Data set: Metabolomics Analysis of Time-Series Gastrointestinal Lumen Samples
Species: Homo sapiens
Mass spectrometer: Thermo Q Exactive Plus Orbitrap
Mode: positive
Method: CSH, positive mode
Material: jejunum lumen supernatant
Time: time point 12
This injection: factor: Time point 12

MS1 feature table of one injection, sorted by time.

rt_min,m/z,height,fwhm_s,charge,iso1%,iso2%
2.24,839.0233,3.9e5,2,-,-,-
2.24,136.5894,3.7e5,5,-,-,-
2.24,429.3344,3.5e5,3,-,-,-
2.24,1067.7190,3.5e5,2,-,-,-
2.24,245.2275,3.3e5,2,-,-,-
2.24,131.5951,2.3e5,4,-,-,-
2.24,125.0003,1.5e5,3,-,-,-
2.25,377.2678,8.3e5,4,1,33,-
2.25,398.3279,7.4e5,5,-,-,-
2.25,451.3158,2.6e5,3,-,-,-
2.26,442.3543,5.7e5,5,1,21,-
2.26,486.3802,1.6e5,11,-,-,-
2.27,426.3597,2.7e5,6,-,-,-
2.27,1027.6736,1.6e5,2,-,-,-
2.28,518.3247,2.4e5,5,-,-,-
2.28,682.3314,2.1e5,6,-,-,-
2.28,354.3019,1.3e5,3,-,-,-
2.28,526.2899,5.5e5,4,1,25,-
2.28,120.5792,1.3e5,3,-,-,-
2.29,236.1685,3.6e5,3,-,-,-
2.29,672.4242,3.0e5,6,1,36,-
2.29,385.1675,1.6e5,3,-,-,-
2.30,521.1435,1.3e5,2,-,-,-
2.31,360.3640,3.3e5,3,-,-,-
2.32,214.1163,1.3e5,3,-,-,-
2.33,196.1798,1.6e5,18,-,-,-
2.34,460.2712,1.6e5,22,-,-,-
2.34,431.3900,1.6e5,4,-,-,-
2.35,492.3547,1.8e5,3,-,-,-
2.36,214.0711,2.4e5,7,-,-,-
2.36,376.3074,1.7e5,3,-,-,-
2.37,358.3693,4.7e5,4,1,21,-
2.37,404.3386,3.9e5,3,1,23,-
2.37,359.2806,1.8e5,3,-,-,-
2.37,607.4229,1.4e5,3,1,44,-
2.37,381.2631,1.3e5,3,-,-,-
2.38,572.3710,1.3e5,5,1,23,-
2.38,214.0810,8.4e5,22,-,-,-
2.38,451.3156,2.3e5,3,1,30,-
2.38,196.1620,1.5e5,19,-,-,-
